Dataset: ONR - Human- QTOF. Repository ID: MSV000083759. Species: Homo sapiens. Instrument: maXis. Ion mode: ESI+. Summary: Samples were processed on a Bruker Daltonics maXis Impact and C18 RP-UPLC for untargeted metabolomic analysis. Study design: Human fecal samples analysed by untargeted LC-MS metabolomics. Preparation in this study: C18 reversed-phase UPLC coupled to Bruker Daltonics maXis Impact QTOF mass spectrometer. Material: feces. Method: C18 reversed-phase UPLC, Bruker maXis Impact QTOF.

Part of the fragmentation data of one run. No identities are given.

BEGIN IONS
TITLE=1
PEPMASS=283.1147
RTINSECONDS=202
119.087 41
121.063 39
123.080 83
131.085 46
137.060 41
147.045 41
149.097 54
167.072 41
179.071 40
265.140 999
266.142 95
281.137 386
283.114 568
END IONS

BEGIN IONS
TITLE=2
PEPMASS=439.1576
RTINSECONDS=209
95.049 70
119.047 57
137.060 599
139.039 916
140.041 74
140.070 90
147.044 123
151.038 63
153.052 54
163.036 85
167.070 193
179.070 146
181.049 174
183.064 55
187.074 60
221.077 188
267.154 66
305.103 201
307.110 86
437.178 74
437.217 69
439.155 999
END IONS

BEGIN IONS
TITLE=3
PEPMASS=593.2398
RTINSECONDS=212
223.130 17
267.121 38
283.149 19
285.131 154
286.130 15
289.090 32
297.168 16
307.124 15
309.129 41
323.146 14
331.101 62
349.110 253
350.117 39
353.194 40
385.184 15
431.164 23
447.183 170
448.182 39
519.205 22
531.242 25
532.247 15
593.241 999
END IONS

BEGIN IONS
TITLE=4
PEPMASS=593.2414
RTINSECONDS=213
223.132 31
267.120 52
267.162 23
283.151 44
285.131 208
286.133 40
289.094 26
309.130 87
323.144 44
331.101 55
337.119 23
349.112 266
350.114 43
351.178 45
353.192 90
431.168 53
447.185 212
448.187 43
519.207 32
531.240 29
591.210 55
593.241 999
END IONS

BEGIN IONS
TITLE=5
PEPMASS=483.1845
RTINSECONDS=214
137.059 699
149.061 52
151.040 42
151.075 50
161.060 76
163.075 45
167.069 63
181.049 104
239.105 46
251.062 47
254.084 46
265.085 195
265.140 55
267.154 44
271.098 65
282.086 66
284.102 42
285.113 215
297.113 244
315.120 76
481.212 73
483.184 999
END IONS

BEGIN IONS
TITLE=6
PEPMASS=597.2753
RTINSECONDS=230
143.070 73
157.086 103
165.126 145
167.069 71
175.112 102
181.048 87
189.128 98
193.121 173
197.082 87
205.047 999
207.137 158
211.132 253
217.122 703
235.133 747
236.136 171
249.111 272
253.143 390
254.145 74
289.163 87
307.151 85
325.198 77
339.175 72
END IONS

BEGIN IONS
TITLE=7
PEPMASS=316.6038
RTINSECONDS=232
98.975 903
110.975 694
116.986 175
128.986 218
129.071 181
131.085 176
149.059 472
151.038 474
158.996 204
159.079 436
167.070 999
177.053 240
181.049 811
187.074 505
189.091 264
196.004 205
204.078 206
214.016 255
219.103 338
232.025 198
249.111 973
250.114 213
END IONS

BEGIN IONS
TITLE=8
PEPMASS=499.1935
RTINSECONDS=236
140.047 23
140.071 9
151.039 14
153.089 10
155.070 19
163.075 10
181.049 400
182.054 59
199.059 19
258.084 13
267.087 29
267.155 97
268.159 9
279.136 12
325.091 26
343.100 15
371.122 12
496.255 12
497.171 16
497.237 33
497.275 23
499.193 999
END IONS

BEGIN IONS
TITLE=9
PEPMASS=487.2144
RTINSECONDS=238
151.039 34
151.077 17
161.061 14
167.069 12
181.048 58
182.054 27
187.076 11
235.076 11
249.111 12
249.146 18
267.154 113
268.164 15
307.132 14
317.086 17
335.094 95
336.097 14
355.171 19
425.220 10
484.233 12
485.202 15
485.266 76
487.214 999
END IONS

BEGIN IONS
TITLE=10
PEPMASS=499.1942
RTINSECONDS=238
137.062 27
181.049 300
182.053 25
199.060 24
253.140 317
254.146 48
267.156 999
268.159 141
497.236 41
497.268 60
499.194 296
END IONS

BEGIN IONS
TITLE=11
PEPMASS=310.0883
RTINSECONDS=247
105.069 129
107.087 101
110.976 109
123.080 125
127.006 160
133.065 97
135.078 85
145.101 82
153.021 208
167.068 178
171.036 83
181.048 130
209.053 224
227.059 418
245.070 663
246.074 130
263.083 142
290.142 106
291.155 189
293.132 91
307.150 322
308.156 999
END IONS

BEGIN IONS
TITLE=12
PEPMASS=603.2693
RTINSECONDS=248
181.049 108
227.059 288
228.062 33
233.075 44
245.069 400
246.073 37
263.080 441
264.084 46
281.092 23
395.204 36
415.164 999
416.167 221
417.169 44
433.175 41
END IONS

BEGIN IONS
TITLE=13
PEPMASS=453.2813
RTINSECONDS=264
137.059 15
167.070 27
181.049 27
232.069 57
251.124 14
267.158 13
293.173 86
335.183 17
337.160 18
389.231 13
393.225 18
433.218 35
433.259 32
435.226 19
435.270 67
436.275 25
437.246 17
450.223 22
450.250 22
451.232 360
451.264 489
453.282 999
END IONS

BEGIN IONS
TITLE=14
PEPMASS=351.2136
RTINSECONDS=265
111.080 8
123.081 14
151.040 8
167.069 29
195.096 8
207.134 11
209.078 9
235.094 72
236.092 10
237.107 10
251.124 17
277.102 17
293.136 15
293.174 21
317.223 12
331.153 8
333.203 151
334.207 40
335.231 17
349.160 109
349.196 50
351.214 999
END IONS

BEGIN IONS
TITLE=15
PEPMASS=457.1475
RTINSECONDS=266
95.051 69
123.040 67
123.080 83
133.064 66
137.060 143
140.067 71
161.093 71
163.109 79
167.069 173
181.049 65
187.078 71
187.113 73
230.050 67
232.069 134
233.072 76
293.174 100
295.117 65
437.246 75
454.285 999
455.256 492
455.291 335
457.147 182
END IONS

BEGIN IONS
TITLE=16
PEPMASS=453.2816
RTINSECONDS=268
107.085 9
123.081 9
140.068 19
167.068 20
184.072 24
221.117 11
251.131 9
319.148 9
335.143 18
349.144 8
393.194 11
393.220 12
433.213 34
433.257 31
435.238 35
435.271 40
436.237 12
436.281 9
450.244 26
451.231 337
451.265 421
453.281 999
END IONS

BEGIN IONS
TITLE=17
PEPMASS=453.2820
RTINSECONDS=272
107.086 9
137.058 11
149.096 21
191.106 12
249.145 11
251.126 17
335.144 21
335.185 10
393.187 12
433.223 20
433.259 24
435.264 31
450.214 22
450.255 29
451.230 332
451.265 452
453.282 999
END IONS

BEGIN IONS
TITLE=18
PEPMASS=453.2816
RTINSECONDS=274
161.096 17
237.108 39
249.149 19
251.122 19
335.148 46
349.163 12
393.221 16
433.254 41
434.258 26
435.272 45
436.277 14
450.219 19
450.252 33
451.232 354
451.265 577
453.282 999
END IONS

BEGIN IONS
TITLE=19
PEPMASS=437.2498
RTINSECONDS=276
107.087 28
123.043 22
137.060 21
141.089 22
149.060 20
151.074 21
153.089 24
167.069 58
181.048 30
209.120 24
249.146 36
293.134 23
377.229 27
417.194 21
417.256 86
418.268 21
419.237 36
421.221 21
434.224 34
435.237 748
435.270 595
437.251 999
END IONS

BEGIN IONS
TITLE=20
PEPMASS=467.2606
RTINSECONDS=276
140.068 36
149.095 35
151.072 56
165.088 43
167.067 67
251.089 64
251.124 224
265.137 55
267.157 38
281.135 40
349.160 37
351.173 60
393.184 38
407.207 43
409.217 55
447.237 58
449.251 102
450.256 43
464.271 60
465.246 749
465.278 520
467.261 999
END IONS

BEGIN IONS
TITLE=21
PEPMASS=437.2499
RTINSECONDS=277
107.084 12
125.060 12
167.067 22
175.072 13
181.050 23
207.099 13
249.113 12
249.146 17
251.126 18
265.145 13
279.117 12
335.181 15
375.213 14
417.260 113
418.262 25
419.210 14
419.243 32
421.219 19
434.217 13
435.236 560
435.270 561
437.251 999
END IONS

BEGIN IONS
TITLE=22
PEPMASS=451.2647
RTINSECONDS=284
167.068 16
230.053 19
251.124 29
293.132 15
295.151 28
309.128 19
309.166 16
333.167 22
335.147 54
337.153 16
351.214 15
391.213 16
393.192 22
393.221 17
431.205 17
431.241 23
433.258 64
435.271 88
448.241 22
449.218 140
449.251 290
451.266 999
END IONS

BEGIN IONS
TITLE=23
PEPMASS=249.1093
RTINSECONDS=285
81.070 26
93.070 37
95.088 27
98.976 922
99.978 38
105.068 39
107.049 999
108.054 32
116.987 94
123.081 92
133.065 92
134.997 46
147.080 96
151.069 35
158.996 186
170.069 44
177.008 73
189.129 28
227.076 39
231.078 37
245.084 45
249.108 52
END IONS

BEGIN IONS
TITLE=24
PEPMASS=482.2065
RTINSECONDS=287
98.975 99
107.049 999
108.053 91
125.096 84
133.065 89
133.103 62
137.060 89
141.090 62
147.079 85
158.996 203
167.071 79
177.006 94
189.127 194
203.055 67
251.092 124
267.121 158
283.168 138
309.169 68
339.126 92
357.139 122
479.261 748
480.262 358
END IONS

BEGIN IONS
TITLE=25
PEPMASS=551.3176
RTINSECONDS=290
165.128 51
167.068 61
175.077 38
181.049 125
181.083 34
209.115 45
209.152 68
251.125 66
265.141 65
267.154 49
309.167 65
335.184 93
379.208 37
393.237 41
437.252 42
493.277 59
531.301 41
533.307 35
535.332 57
548.295 50
549.302 607
551.316 999
END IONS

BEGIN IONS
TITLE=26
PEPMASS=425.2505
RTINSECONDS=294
107.085 36
111.081 40
123.041 108
123.080 44
125.058 44
153.090 57
167.067 90
189.126 38
223.129 44
231.057 39
253.103 49
267.122 93
307.149 42
335.187 36
349.199 59
351.216 199
352.217 43
365.195 49
422.222 91
422.256 64
423.236 999
425.250 450
END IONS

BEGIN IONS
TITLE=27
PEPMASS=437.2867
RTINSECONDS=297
123.080 28
137.095 18
145.101 22
161.098 23
163.075 19
235.091 32
251.126 22
265.142 25
279.156 46
295.150 18
335.181 21
377.230 33
393.229 25
417.227 43
419.277 92
420.282 24
421.253 22
434.220 29
434.259 18
435.234 799
435.269 532
437.287 999
END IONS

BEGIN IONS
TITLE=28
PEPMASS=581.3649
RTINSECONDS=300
265.141 19
267.157 32
309.141 21
335.179 25
351.182 27
363.214 21
381.222 36
463.265 51
465.287 38
511.191 91
512.198 35
521.310 46
522.319 21
523.324 53
563.359 22
578.339 96
579.349 941
581.366 999
END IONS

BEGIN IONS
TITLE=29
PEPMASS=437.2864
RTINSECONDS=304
175.111 14
235.093 11
307.185 13
319.152 18
320.152 11
321.168 32
377.193 17
377.229 11
417.227 14
417.264 26
419.209 11
419.276 72
420.276 16
421.251 13
434.218 15
434.259 30
435.237 508
435.268 418
437.287 999
END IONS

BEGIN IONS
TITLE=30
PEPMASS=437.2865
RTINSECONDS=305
319.150 24
321.165 26
417.226 24
417.259 51
418.263 32
419.277 82
420.279 26
434.224 28
434.252 37
435.236 554
435.270 999
437.286 658
END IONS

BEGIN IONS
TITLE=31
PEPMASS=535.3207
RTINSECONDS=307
163.110 30
167.070 50
227.129 31
249.148 39
251.124 133
252.130 39
261.111 44
293.171 34
319.187 74
335.182 35
419.239 233
420.241 59
421.214 30
421.254 41
475.258 33
477.244 33
477.279 106
517.277 41
519.330 31
532.281 29
533.304 492
535.320 999
END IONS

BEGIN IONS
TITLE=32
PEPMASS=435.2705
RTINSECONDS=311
123.080 8
125.096 9
151.077 8
227.126 13
235.093 13
245.133 10
251.126 30
319.151 129
320.152 25
335.183 55
336.183 13
347.221 9
361.166 19
377.194 28
377.230 25
417.226 24
417.260 45
418.268 15
419.268 10
433.224 85
433.255 152
435.271 999
END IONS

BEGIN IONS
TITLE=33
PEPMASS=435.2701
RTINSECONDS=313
125.095 16
227.127 25
235.093 19
249.145 15
251.123 17
291.192 18
319.152 233
320.155 40
333.165 24
335.184 26
361.162 36
375.213 14
377.195 48
401.214 17
415.219 13
417.222 19
417.259 74
419.243 13
419.267 13
433.220 141
433.255 154
435.272 999
END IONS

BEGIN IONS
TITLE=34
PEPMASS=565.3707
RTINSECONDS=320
123.042 16
125.094 14
251.124 22
309.165 20
335.087 19
351.181 19
393.217 17
447.264 24
449.252 18
505.281 15
505.316 15
549.306 15
562.309 30
562.345 59
563.354 713
565.370 999
END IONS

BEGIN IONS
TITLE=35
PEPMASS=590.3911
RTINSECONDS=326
125.096 310
142.123 189
160.133 267
171.102 220
189.111 214
227.127 999
228.128 200
229.145 220
245.137 451
267.156 190
333.170 193
335.183 236
377.192 358
379.211 214
399.235 570
477.243 443
479.258 336
535.286 285
537.332 227
587.311 324
588.291 196
590.388 657
END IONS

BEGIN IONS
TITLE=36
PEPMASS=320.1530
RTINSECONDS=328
107.049 999
108.052 42
133.068 46
144.033 31
147.082 53
153.037 30
161.061 216
170.067 583
179.071 210
188.077 141
197.081 30
215.074 143
217.050 41
231.069 315
232.071 45
233.084 251
235.068 32
249.078 289
251.096 215
267.090 340
268.095 54
269.106 55
END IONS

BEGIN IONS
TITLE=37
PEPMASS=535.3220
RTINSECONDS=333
137.060 42
149.058 40
165.091 44
177.055 96
191.105 52
225.109 36
249.146 50
309.166 71
335.183 62
377.193 48
379.209 96
380.211 36
391.210 35
393.227 59
419.204 56
419.245 53
475.267 39
477.284 37
517.311 50
532.302 46
533.306 681
535.324 999
END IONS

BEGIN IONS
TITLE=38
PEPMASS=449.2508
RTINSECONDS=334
137.058 63
151.073 47
151.109 44
163.075 43
191.104 150
193.120 299
233.115 49
249.110 64
249.146 88
307.157 79
333.172 48
333.206 46
335.184 44
351.212 243
363.213 70
389.189 44
389.228 44
391.206 53
393.222 62
447.237 648
447.272 691
449.252 999
END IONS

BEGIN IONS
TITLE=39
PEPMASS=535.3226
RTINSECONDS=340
135.080 43
165.089 49
191.106 71
291.155 59
309.166 44
319.151 94
333.166 49
333.204 83
335.185 77
349.195 44
377.195 48
379.208 56
391.209 51
393.226 52
417.224 61
419.240 70
475.266 66
477.285 116
517.307 44
532.288 58
533.307 860
535.324 999
END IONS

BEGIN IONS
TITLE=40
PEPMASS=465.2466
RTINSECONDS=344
99.044 44
125.096 48
133.099 46
137.097 26
153.091 29
157.101 31
163.071 28
177.090 32
193.120 27
195.097 25
245.072 26
249.108 60
251.125 33
267.156 25
279.154 42
403.208 37
405.224 33
445.222 25
448.235 30
462.257 62
463.267 537
465.247 999
END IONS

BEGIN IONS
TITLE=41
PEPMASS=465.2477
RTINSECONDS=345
93.070 50
107.085 56
123.043 80
125.095 54
147.115 63
149.099 53
153.091 66
233.151 48
263.167 50
265.139 48
267.171 46
347.185 72
349.193 60
351.214 47
419.242 56
419.275 54
447.273 69
449.283 48
462.248 78
462.287 85
463.269 999
465.247 667
END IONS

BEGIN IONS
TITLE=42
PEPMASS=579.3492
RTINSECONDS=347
353.193 58
361.199 52
363.213 177
364.221 53
377.194 52
379.205 66
405.227 70
419.241 55
421.253 58
435.236 54
437.250 108
438.250 53
461.248 109
463.267 177
464.275 64
477.280 46
519.297 105
521.307 160
561.343 47
576.324 177
577.334 979
579.349 999
END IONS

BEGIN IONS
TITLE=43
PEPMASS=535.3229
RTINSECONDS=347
184.073 166
191.101 51
193.121 53
249.146 95
251.127 63
307.150 54
309.169 80
319.151 81
335.184 136
391.206 50
393.226 129
394.229 52
417.226 81
419.239 380
420.243 131
433.257 78
461.252 55
477.281 262
478.286 63
532.294 73
533.306 904
535.323 999
END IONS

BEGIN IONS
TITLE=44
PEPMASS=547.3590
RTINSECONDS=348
125.095 44
133.100 26
149.096 28
163.072 25
167.069 29
191.106 48
193.118 26
227.127 45
249.148 38
251.125 74
305.136 26
307.152 28
309.164 39
333.167 35
335.184 147
349.198 44
529.317 29
544.335 38
545.223 28
545.276 161
545.344 420
547.360 999
END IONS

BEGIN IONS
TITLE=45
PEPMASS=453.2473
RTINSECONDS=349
107.087 47
123.080 42
125.095 59
135.116 43
153.090 62
161.094 46
163.112 87
165.090 67
209.115 242
211.091 46
225.111 45
227.124 48
265.143 66
267.119 79
335.179 64
351.212 52
391.247 44
433.265 47
450.250 105
450.290 136
451.268 999
453.246 660
END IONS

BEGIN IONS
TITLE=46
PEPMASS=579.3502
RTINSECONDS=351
207.097 59
249.143 63
335.184 53
363.219 174
377.194 51
377.230 52
379.209 80
405.223 69
419.238 56
421.255 58
435.238 69
437.252 135
461.254 118
463.267 251
464.272 79
505.278 51
519.294 106
521.310 133
522.311 61
576.319 126
577.336 962
579.350 999
END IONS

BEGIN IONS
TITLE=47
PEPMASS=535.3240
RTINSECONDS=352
104.107 55
184.074 327
191.105 48
193.121 61
249.143 87
251.128 59
277.178 53
291.155 77
309.167 97
319.153 67
335.185 89
377.196 61
393.224 107
419.241 278
420.243 93
461.252 66
477.283 113
518.324 85
532.297 53
533.309 686
533.376 292
535.325 999
END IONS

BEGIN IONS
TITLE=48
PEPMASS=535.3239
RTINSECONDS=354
104.107 44
184.074 208
191.104 62
193.120 79
249.145 43
251.126 43
291.156 60
309.168 123
319.152 84
333.199 59
335.183 133
377.194 51
393.225 185
417.225 59
419.242 210
420.246 82
477.283 151
515.299 54
532.294 83
533.309 820
533.378 290
535.324 999
END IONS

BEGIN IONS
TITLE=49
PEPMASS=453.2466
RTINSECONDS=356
93.069 52
105.072 45
109.067 39
109.101 45
145.100 42
151.110 58
155.107 36
163.111 40
165.091 38
209.108 45
263.127 37
301.095 38
305.168 37
335.182 78
349.199 48
351.211 60
405.262 45
433.256 65
450.258 91
451.267 999
451.300 609
453.253 201
END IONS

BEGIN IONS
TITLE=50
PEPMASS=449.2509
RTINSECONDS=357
107.084 42
135.078 42
145.100 45
147.116 50
149.095 57
151.112 44
163.073 63
165.088 42
207.099 44
233.113 86
249.148 58
335.186 54
349.196 91
363.215 58
387.215 60
389.231 55
431.243 45
433.256 85
446.255 85
446.297 44
447.271 999
449.255 496
END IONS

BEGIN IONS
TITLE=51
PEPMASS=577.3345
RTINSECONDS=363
125.097 107
193.121 87
221.114 85
227.130 160
249.147 82
335.183 73
361.201 84
363.215 256
377.194 97
377.228 84
379.210 85
405.225 94
419.243 136
435.235 119
437.250 186
461.250 117
463.266 150
519.290 88
521.303 88
574.321 93
575.320 654
577.334 999
END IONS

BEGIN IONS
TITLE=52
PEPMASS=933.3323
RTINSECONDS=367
137.062 19
177.056 82
178.059 14
183.100 14
199.037 15
407.144 16
407.247 17
409.256 17
411.271 18
449.274 14
491.218 14
493.279 22
507.311 14
547.354 14
561.340 15
563.226 16
564.224 17
739.272 48
929.513 15
931.299 14
931.534 32
933.330 999
END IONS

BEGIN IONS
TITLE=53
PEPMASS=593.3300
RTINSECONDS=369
125.095 165
137.060 158
151.075 92
171.101 99
183.100 90
205.050 99
209.078 274
227.126 135
293.210 87
335.182 168
351.181 122
377.193 284
379.208 145
407.208 219
409.219 266
435.205 147
435.233 156
590.341 174
590.365 186
591.320 612
591.348 672
593.333 999
END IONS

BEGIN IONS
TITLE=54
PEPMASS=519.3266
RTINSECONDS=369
105.070 31
123.042 35
125.096 35
143.107 25
191.103 31
223.093 27
247.132 25
251.124 34
291.156 33
307.148 28
319.154 37
347.214 26
361.201 27
363.212 76
377.225 27
461.282 27
501.315 50
503.296 32
516.250 32
516.301 44
517.312 754
519.327 999
END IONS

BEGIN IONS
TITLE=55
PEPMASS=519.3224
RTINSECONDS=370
139.076 40
145.101 33
159.117 51
191.105 49
193.119 52
249.147 48
251.129 35
321.166 33
333.167 33
333.205 38
361.195 46
363.214 68
377.194 46
401.197 34
401.231 32
403.241 41
501.319 35
503.328 35
516.261 35
516.301 77
517.312 999
519.326 937
END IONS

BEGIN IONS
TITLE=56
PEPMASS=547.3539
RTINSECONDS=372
97.103 31
107.086 35
125.096 148
143.107 43
171.101 137
189.111 62
193.120 44
217.144 47
227.126 62
245.139 86
359.244 51
369.228 59
387.236 129
429.259 30
431.276 74
433.291 117
491.337 35
511.325 29
529.339 37
544.297 29
545.345 522
547.361 999
END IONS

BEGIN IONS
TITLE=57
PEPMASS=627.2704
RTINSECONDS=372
171.101 57
213.111 259
227.059 50
227.128 574
228.131 103
245.071 133
263.080 114
301.098 98
383.137 55
401.146 86
439.163 641
439.228 66
440.166 131
453.179 279
454.180 59
457.175 296
471.194 108
624.037 215
624.306 93
624.375 99
625.346 223
627.270 999
END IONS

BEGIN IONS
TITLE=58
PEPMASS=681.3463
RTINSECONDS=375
125.097 18
171.103 20
181.121 18
183.100 24
189.114 21
191.103 19
195.101 20
211.096 43
227.127 60
249.109 22
267.122 41
437.215 94
438.224 20
493.240 127
494.243 42
495.244 22
521.308 19
645.282 23
678.389 94
679.341 169
679.405 141
681.346 999
END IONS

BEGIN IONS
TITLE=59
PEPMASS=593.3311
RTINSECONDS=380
95.087 86
125.095 112
171.102 76
227.127 194
245.140 107
249.146 112
279.157 76
335.181 111
377.193 150
379.210 112
403.243 106
407.245 112
409.220 151
433.219 81
437.212 194
477.253 76
573.319 75
590.335 139
590.375 127
591.318 555
591.349 556
593.332 999
END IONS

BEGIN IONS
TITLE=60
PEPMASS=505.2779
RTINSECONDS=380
99.083 33
125.095 40
131.087 36
143.107 31
147.117 46
149.096 60
155.107 31
191.104 32
207.099 37
227.126 32
245.069 34
245.148 39
317.171 426
318.178 52
333.205 57
363.215 34
437.195 125
438.194 54
447.271 32
502.287 73
502.322 58
503.299 999
END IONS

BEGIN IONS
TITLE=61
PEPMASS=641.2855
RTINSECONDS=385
125.098 318
165.089 121
171.102 310
181.120 110
209.117 272
227.061 127
227.128 886
263.079 138
331.199 164
333.203 112
335.218 646
397.223 150
415.230 142
453.180 537
453.248 194
471.190 195
621.356 109
623.337 111
638.335 286
638.377 490
639.359 999
641.286 574
END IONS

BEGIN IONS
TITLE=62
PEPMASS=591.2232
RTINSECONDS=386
137.059 999
138.064 80
151.075 178
157.063 57
161.059 96
163.075 85
165.090 57
175.074 217
189.090 239
191.105 65
201.089 65
203.106 306
205.049 379
206.051 62
227.126 63
245.139 61
247.060 473
248.061 58
377.189 52
588.365 100
589.335 300
589.366 268
END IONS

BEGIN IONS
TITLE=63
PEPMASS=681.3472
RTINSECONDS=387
123.043 24
165.128 34
171.101 28
177.051 29
181.082 29
184.074 24
189.113 27
209.116 25
211.096 58
227.128 60
249.141 29
267.121 63
365.230 25
437.213 107
438.218 26
455.233 25
493.239 197
494.247 56
678.400 74
679.370 266
679.455 367
681.346 999
END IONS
